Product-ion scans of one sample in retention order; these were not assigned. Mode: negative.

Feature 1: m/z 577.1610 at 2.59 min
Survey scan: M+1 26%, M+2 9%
74.0084;8
171.0587;5
192.0485;100
289.1016;8

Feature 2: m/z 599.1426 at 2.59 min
171.0587;5
192.0485;100
243.0607;7
257.0285;5
289.1016;20
333.1025;4
398.0855;29
467.0892;4

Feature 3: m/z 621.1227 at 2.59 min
192.0543;41
243.0585;23
257.0375;15
289.0920;15
311.0904;15
333.0948;15
355.0749;23
377.0583;23
398.0855;100
621.1221;23

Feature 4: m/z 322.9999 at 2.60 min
59.0136;10
74.0229;10
78.9164;100
110.0235;10
111.0206;20
127.0851;10
154.1552;10
190.9596;30
190.9693;20
223.1817;20

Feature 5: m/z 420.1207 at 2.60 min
59.0158;14
61.9917;14
74.0060;14
76.0017;14
111.0191;14
157.0350;14
192.0543;21
193.0507;14
194.0477;100
308.0939;14

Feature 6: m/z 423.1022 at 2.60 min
61.9862;25
107.0446;50
107.0533;25
179.0429;100
190.9654;50
192.0504;50
194.0418;100
207.9850;75
243.0585;50
243.0695;50

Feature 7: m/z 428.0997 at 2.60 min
61.9895;67
107.0518;33
111.0236;33
146.9610;33
169.1034;67
179.0260;33
192.0485;33
198.0494;33
215.0082;100
316.0743;33

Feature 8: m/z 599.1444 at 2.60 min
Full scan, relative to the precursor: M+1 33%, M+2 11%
74.0096;7
111.0191;7
171.0623;7
192.0485;56
243.0651;26
289.1087;14
398.0743;100
398.1080;11
467.0953;11
599.1355;18

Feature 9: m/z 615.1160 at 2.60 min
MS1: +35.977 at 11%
171.0531;11
192.0466;100
200.0556;11
243.0673;42
257.0263;11
326.0747;21
398.0800;53
398.0968;32
467.1105;32
553.0680;21

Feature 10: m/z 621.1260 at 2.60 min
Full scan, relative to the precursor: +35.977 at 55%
192.0543;31
281.0473;61
281.0614;31
287.0125;31
311.0830;31
355.0696;100
377.0529;46
398.0883;31
419.0387;46
420.0662;46

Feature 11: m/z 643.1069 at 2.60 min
255.1038;20
311.0855;40
330.0297;40
355.0749;60
419.0359;40
437.0385;40
462.0919;80
468.0372;40
511.0579;40
643.1128;100

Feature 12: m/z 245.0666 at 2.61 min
41.9978;100
44.0027;17
59.0114;17
74.0217;35
82.0284;35
83.0330;35
87.0064;17
110.0264;35
111.0265;17
112.0296;17

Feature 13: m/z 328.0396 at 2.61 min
41.9987;57
61.9884;38
80.9149;19
82.0272;19
108.0442;19
110.0294;95
111.0162;100
126.9774;95
152.0394;38
200.0596;57

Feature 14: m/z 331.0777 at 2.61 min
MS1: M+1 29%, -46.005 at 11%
87.0064;100
111.0236;8

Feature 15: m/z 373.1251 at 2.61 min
41.9978;13
59.0158;25
87.0078;51
110.0323;13
128.0071;13
129.0138;13
129.0521;100
241.0713;13
243.0958;13
283.0768;13

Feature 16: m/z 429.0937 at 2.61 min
59.0104;40
61.9895;40
111.0221;80
129.0521;60
174.0562;40
175.0141;40
192.0505;40
215.0061;80
265.0468;40
317.0694;100

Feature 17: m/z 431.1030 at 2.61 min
41.9978;50
59.0179;100
74.0048;100
111.0191;100
140.0300;50
165.0586;100
171.0587;50
192.0446;100
230.0412;100
317.0644;100

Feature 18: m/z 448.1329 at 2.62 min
61.9829;7
74.0060;7
92.9285;13
165.0586;7
186.0537;7
192.0505;20
204.0643;100
289.1087;7

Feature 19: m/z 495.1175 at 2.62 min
41.9987;4
111.0206;100
160.8400;4
162.8331;4
192.0544;4
204.0603;18
270.0733;9
271.0579;22
272.0675;9
383.0877;18

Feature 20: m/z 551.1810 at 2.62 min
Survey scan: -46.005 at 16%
111.0147;50
192.0485;50
229.1257;50
233.0925;50
271.0602;100
307.1082;75
383.0877;50
495.1079;25

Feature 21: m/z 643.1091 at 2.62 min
229.1342;100
307.1008;50
330.0501;50
442.0347;50
446.0497;50
462.0738;100
462.1010;50
468.0311;100
531.0911;50
643.1164;100

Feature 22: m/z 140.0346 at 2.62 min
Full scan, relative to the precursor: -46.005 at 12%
59.0125;100
68.0136;25

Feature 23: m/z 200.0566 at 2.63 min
82.0373;100
94.0330;33
110.0279;67

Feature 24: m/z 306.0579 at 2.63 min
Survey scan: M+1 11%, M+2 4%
61.9884;100

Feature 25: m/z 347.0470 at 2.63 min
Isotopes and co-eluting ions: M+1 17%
41.9978;16
59.0104;5
59.0168;5
61.9884;100
75.0091;11
110.0220;16
110.0309;16
164.0366;16
174.0173;21
215.0082;21

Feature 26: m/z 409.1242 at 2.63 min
103.0598;5
147.0444;46
165.0532;100
255.0904;5
352.0497;9

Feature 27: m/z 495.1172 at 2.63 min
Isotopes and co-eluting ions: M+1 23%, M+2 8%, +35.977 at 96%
110.0264;9
111.0191;100
112.0222;6
153.0355;6
200.0556;29
243.0629;48
271.0626;45
383.0849;14
383.1097;6
495.1173;6

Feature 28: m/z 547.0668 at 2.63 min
111.0132;34
174.0544;17
175.0141;34
243.0586;51
268.1716;34
271.0533;34
346.0120;100
414.0288;34
415.0072;51
547.0734;69

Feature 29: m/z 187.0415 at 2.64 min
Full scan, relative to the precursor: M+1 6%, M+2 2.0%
42.9999;8
115.0239;100
187.0440;13

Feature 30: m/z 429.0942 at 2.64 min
59.0115;40
111.0177;100
111.0295;60
129.0505;20
157.0315;20
174.0081;20
174.0563;40
215.0062;80
317.0645;80
347.0479;40

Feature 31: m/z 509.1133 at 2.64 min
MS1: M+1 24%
106.9879;22
110.0250;10
111.0206;20
176.0082;25
200.0636;26
243.0608;100
265.0445;13
265.1475;13
308.0521;98
377.0748;27

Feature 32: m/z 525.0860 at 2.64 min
110.0220;10
111.0221;27
153.0303;15
200.0517;30
243.0586;100
308.0496;19
324.0127;19
328.2300;10
377.0694;15
393.0386;10

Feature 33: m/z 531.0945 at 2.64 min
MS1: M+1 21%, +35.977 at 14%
111.0206;9
175.0086;6
176.0101;6
197.9881;16
243.0564;9
267.0086;9
330.0272;100
398.0576;9
399.0535;29
531.0912;20

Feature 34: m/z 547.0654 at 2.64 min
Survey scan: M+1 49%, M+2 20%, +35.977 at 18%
175.0123;14
243.0630;14
265.0445;14
330.0298;14
346.0095;100
399.0367;14
399.0479;14
414.0232;35
415.0159;35
531.0751;14

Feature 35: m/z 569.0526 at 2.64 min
243.0586;100
308.0472;50
324.9974;100
325.0556;50
330.0272;75
346.0016;50
377.0721;75
437.0063;75
437.0298;50
509.0937;75

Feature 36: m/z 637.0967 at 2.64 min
146.9712;33
171.0955;67
255.2273;33
281.0474;33
281.0615;33
355.0432;33
355.0750;100
393.0442;33
505.0468;67
634.3840;100

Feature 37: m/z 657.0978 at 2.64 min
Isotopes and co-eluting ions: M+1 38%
99.9595;25
192.0505;100
243.0521;25
247.7958;25
267.1694;25
281.0474;25
289.1017;50
322.9993;25
355.0670;50
391.0493;100

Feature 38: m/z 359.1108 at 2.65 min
59.0115;12
66.0373;12
82.0285;19
92.9286;19
110.0265;48
111.0236;40
115.0420;100
152.0359;19
200.0537;19
243.0630;19

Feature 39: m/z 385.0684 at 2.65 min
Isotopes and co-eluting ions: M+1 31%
41.9969;40
59.0147;40
61.9851;20
92.9286;20
110.0265;100
111.0236;60
192.9512;40
200.0537;60
200.0696;40
243.0521;40

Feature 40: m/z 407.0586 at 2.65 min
41.9969;40
91.0526;40
110.0235;60
152.0377;40
174.0210;40
190.9558;40
192.0427;40
200.0596;40
215.0062;100
243.0586;60

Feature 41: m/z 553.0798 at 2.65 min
197.9881;67
204.0643;100
229.1300;33
253.2088;33
287.9918;33
330.0374;100
330.9979;67
421.0403;100
463.0410;67
479.2910;67

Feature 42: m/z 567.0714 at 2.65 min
168.9719;16
190.9616;46
243.0477;16
301.0196;16
322.9942;100
366.1589;31
402.1753;16
455.1260;16
479.2817;16
493.3400;16

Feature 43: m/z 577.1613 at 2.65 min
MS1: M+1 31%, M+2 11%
74.0048;8
192.0486;100
289.0969;14

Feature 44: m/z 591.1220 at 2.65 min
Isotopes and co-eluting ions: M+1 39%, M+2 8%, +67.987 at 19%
192.0486;100
289.0992;6
330.0221;6
333.0975;5
347.0531;6
531.1042;15

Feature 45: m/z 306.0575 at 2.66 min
61.9873;100

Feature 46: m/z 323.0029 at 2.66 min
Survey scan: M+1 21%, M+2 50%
59.0168;5
61.9873;100
78.9164;54
110.0176;5
111.0161;16
123.9977;5
134.0300;5
164.0384;5
174.0117;5
190.9576;21

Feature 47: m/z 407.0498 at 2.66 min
74.0048;100
91.0526;67
111.0146;67
152.0359;100
175.0159;100
190.9576;67
192.0095;67
192.9608;100
214.9999;100
243.0607;100

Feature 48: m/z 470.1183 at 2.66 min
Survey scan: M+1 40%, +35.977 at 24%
61.9839;33
110.0220;33
111.0220;67
180.0257;33
182.1567;33
192.0192;33
192.0484;33
226.0393;67
243.0651;100
265.0444;67

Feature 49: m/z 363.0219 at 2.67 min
41.9969;29
96.9259;43
110.0279;100
111.0206;58
118.9677;29
119.0168;43
124.0009;29
140.0300;29
174.0117;43
200.0536;78

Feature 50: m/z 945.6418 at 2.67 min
243.0672;100
308.0470;42
377.0637;21
509.1156;10
687.5194;31

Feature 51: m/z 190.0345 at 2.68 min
42.0014;26
46.9935;13
65.0125;13
66.0087;26
92.0232;26
115.0193;100
119.0367;39
147.0324;64
148.0189;39
187.0420;26

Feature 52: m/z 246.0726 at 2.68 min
41.9960;100
82.0284;100
111.0309;100
143.9495;100

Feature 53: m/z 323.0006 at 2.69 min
59.0157;16
61.9895;33
78.9189;100
111.0191;82
144.8698;33
146.9660;16
190.9614;16
190.9789;16
265.1656;16

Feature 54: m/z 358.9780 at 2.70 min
59.0147;23
92.9271;100
94.9249;15
99.9566;23
111.0531;15
115.0419;15
200.0595;15
223.1753;15
243.0562;23
267.1806;15

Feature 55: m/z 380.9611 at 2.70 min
59.0136;67
61.9861;67
92.9258;33
100.0016;33
121.9394;33
136.8951;100
146.8723;100
186.0919;67
190.9653;100
311.1721;67

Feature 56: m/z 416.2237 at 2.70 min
59.0136;25
92.9204;25
92.9339;75
99.9566;25
110.9332;25
111.0176;25
130.0853;50
210.8418;50
305.0799;100
305.1020;50

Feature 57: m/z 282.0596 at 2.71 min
41.9987;26
42.9990;13
83.0317;13
92.9271;30
110.0278;48
111.0250;100
112.0236;36
115.0208;21
201.0604;23
244.0584;16

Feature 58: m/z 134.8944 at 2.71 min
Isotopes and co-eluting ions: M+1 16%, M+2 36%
99.9285;100
134.8935;19

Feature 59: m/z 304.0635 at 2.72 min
41.9987;17
42.9999;6
46.9935;6
110.0249;12
111.0309;23
112.0207;23
125.0482;6
130.8830;6
134.0446;100
153.0389;12

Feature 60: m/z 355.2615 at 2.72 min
61.9872;100
78.9588;50
88.0370;50
92.9244;50
101.0709;50
119.9491;50
134.0413;50

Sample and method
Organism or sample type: Homo sapiens
MS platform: ABI Sciex 6600 TripleTOF
Preparation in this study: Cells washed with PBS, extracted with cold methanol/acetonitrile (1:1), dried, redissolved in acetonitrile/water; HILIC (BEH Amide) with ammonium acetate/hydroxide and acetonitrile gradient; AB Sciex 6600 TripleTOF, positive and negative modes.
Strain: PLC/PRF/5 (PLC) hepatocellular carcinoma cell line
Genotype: circLARP2 knockout
Material: Cultured cells
Run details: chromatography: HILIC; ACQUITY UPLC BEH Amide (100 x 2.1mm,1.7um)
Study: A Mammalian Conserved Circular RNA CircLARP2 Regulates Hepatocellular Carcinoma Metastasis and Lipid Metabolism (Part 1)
